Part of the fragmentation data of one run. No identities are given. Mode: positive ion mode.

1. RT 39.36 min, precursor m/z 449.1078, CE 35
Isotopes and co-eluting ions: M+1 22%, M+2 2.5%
[(287.1151, 100),(288.1747, 2)]

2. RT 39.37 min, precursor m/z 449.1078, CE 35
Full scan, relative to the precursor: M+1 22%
[(287.1018, 100),(288.0714, 5)]

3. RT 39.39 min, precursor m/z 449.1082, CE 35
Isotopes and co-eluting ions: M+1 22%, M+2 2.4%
[(287.1046, 100)]

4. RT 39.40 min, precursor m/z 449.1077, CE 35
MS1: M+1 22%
[(287.1650, 100),(288.1364, 2)]

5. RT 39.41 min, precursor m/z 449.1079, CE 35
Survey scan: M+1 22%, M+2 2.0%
[(287.0944, 100),(288.0576, 3)]

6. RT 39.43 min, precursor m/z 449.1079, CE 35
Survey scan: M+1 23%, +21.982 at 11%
[(287.0793, 100),(288.0762, 4)]

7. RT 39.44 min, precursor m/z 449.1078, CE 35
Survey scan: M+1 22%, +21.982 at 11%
[(287.0730, 100),(288.0938, 3)]

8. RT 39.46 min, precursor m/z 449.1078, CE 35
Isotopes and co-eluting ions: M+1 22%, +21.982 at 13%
[(287.1088, 100),(288.1785, 4)]

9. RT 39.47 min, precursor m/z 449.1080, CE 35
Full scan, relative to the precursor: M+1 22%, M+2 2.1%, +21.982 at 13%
[(287.0590, 100),(288.0993, 4)]

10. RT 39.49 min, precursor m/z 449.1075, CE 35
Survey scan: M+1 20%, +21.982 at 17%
[(287.1109, 100),(288.0353, 4)]

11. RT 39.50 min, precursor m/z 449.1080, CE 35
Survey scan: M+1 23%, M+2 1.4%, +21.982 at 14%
[(287.1106, 100),(288.0433, 4)]

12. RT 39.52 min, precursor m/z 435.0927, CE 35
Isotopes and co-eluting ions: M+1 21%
[(303.1172, 100),(304.0655, 5)]

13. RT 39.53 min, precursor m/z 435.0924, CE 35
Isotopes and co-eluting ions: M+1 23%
[(303.0814, 100),(304.1757, 9)]

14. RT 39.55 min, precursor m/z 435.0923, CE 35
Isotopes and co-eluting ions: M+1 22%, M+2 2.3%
[(303.0576, 100),(304.1705, 5)]

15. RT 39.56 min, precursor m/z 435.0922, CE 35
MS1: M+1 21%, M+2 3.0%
[(303.0517, 100),(304.1080, 8)]

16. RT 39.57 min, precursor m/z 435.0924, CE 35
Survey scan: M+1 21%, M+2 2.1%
[(303.0500, 100),(304.1049, 6)]

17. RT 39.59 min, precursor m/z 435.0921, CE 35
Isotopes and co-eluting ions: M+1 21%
[(303.1302, 100),(304.0823, 9)]

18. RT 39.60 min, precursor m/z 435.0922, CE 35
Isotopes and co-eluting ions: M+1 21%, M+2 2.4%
[(303.0830, 100),(304.0784, 7)]

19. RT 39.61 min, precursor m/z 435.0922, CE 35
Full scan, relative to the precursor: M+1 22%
[(303.1006, 100),(304.1158, 8)]

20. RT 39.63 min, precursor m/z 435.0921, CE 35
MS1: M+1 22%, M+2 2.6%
[(303.0779, 100),(304.1027, 7)]

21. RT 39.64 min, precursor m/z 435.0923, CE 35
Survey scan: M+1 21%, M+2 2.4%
[(303.0848, 100),(304.0715, 7)]

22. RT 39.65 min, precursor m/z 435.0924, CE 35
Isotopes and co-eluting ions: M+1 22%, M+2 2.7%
[(303.0853, 100),(304.1121, 5)]

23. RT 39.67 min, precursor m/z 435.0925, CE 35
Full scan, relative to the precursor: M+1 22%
[(303.0529, 100),(304.0927, 6)]

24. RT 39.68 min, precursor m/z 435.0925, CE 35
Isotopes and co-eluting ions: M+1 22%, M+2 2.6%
[(303.0948, 100),(304.0142, 7)]

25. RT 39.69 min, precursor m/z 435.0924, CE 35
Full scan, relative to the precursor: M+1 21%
[(303.0403, 100),(304.1129, 5)]

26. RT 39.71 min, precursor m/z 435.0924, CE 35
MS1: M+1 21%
[(303.1258, 100),(304.0454, 8)]

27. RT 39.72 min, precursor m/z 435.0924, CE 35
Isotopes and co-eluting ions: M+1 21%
[(303.0896, 100),(304.0657, 5)]

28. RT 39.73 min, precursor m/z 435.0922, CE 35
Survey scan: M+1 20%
[(303.1013, 100),(304.0341, 7)]

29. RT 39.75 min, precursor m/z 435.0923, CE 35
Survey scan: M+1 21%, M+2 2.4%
[(303.0741, 100),(304.0647, 8)]

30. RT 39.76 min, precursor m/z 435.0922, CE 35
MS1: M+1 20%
[(303.0230, 100),(304.1006, 6)]

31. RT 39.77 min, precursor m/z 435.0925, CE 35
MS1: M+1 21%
[(303.1104, 100),(304.0790, 7)]

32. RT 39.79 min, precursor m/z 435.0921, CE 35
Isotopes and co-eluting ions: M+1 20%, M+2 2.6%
[(303.0638, 100),(304.1021, 7)]

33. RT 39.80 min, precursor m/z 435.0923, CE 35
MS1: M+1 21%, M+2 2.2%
[(303.1140, 100),(304.0537, 6)]

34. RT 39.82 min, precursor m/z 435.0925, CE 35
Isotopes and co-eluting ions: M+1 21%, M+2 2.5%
[(303.0672, 100),(304.0777, 6)]

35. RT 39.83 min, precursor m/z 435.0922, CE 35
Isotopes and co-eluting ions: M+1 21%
[(303.1262, 100),(304.0732, 11)]

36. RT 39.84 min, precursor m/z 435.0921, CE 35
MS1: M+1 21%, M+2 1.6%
[(303.0771, 100),(304.0924, 6)]

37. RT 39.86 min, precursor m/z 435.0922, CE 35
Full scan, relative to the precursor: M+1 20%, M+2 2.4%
[(303.0630, 100),(304.0966, 5)]

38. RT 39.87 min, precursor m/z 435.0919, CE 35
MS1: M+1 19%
[(303.0782, 100),(304.0942, 5)]

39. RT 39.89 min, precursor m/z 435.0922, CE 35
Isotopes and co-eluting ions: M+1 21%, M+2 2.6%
[(303.1140, 100),(304.0781, 7)]

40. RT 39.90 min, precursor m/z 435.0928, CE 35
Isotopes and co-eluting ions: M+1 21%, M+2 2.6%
[(303.0731, 100),(304.0615, 6)]

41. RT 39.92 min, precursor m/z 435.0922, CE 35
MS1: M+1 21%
[(303.1110, 100),(304.0388, 8)]

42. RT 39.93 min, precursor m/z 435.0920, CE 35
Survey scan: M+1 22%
[(303.1550, 100),(304.1264, 6)]

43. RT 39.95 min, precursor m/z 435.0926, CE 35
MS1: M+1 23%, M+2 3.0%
[(303.1424, 100),(304.1337, 5)]

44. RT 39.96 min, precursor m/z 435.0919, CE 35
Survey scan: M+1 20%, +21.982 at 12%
[(303.0501, 100),(304.1523, 6)]

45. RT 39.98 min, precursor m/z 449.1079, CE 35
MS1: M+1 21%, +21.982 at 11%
[(287.0924, 100),(288.0498, 2)]

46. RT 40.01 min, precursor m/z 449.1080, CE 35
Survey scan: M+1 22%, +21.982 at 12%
[(287.0479, 100),(288.0942, 3)]

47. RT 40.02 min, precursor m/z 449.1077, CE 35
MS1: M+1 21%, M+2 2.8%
[(287.1052, 100),(288.0442, 3)]

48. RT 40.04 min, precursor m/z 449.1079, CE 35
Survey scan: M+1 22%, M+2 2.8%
[(287.0232, 100),(288.0944, 3)]

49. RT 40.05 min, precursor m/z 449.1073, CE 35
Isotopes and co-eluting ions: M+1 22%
[(287.0966, 100),(288.0955, 4)]

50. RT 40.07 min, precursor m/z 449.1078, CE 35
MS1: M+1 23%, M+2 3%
[(287.1097, 100),(288.0484, 4)]

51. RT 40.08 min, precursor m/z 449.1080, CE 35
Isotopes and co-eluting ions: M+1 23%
[(287.1128, 100),(288.0775, 5)]

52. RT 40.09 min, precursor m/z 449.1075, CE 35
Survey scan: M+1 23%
[(287.1273, 100),(288.1469, 2)]

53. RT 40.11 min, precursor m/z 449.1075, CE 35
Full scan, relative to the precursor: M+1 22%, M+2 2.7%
[(287.1140, 100),(288.1599, 3)]

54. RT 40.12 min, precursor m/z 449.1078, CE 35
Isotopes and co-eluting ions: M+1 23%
[(287.0637, 100),(288.0927, 3)]

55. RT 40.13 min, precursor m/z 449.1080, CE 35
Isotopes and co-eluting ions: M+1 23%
[(287.0855, 100),(288.0756, 3)]

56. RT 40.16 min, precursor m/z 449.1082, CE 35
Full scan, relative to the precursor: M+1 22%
[(287.1324, 100),(288.1132, 3)]

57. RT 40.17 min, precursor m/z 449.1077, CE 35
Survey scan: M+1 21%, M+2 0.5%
[(287.0732, 100),(288.0742, 2)]

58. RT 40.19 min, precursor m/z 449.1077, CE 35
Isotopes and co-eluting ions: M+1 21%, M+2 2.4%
[(287.1046, 100),(288.0237, 3)]

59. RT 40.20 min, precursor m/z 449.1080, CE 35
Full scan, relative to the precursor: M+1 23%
[(287.1414, 100),(288.0819, 3)]

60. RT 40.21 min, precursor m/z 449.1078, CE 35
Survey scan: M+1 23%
[(287.0885, 100),(288.0987, 5)]

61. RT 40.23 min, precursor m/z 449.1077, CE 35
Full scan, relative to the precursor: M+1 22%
[(287.0754, 100)]

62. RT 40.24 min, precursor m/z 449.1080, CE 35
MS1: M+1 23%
[(287.0738, 100),(288.0997, 4)]

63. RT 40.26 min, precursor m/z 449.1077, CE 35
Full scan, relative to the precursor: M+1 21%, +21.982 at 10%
[(287.1528, 100),(288.1484, 2)]

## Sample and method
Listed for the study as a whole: Lotus japonicus, blank sample
Instrument: LTQ-FT (Thermo Fisher Scientific)
Sample: ecotype: MG-20; organism: Lotus japonicus; tissue: flower
Dataset: Lotus japonicus flower metabolite analysis
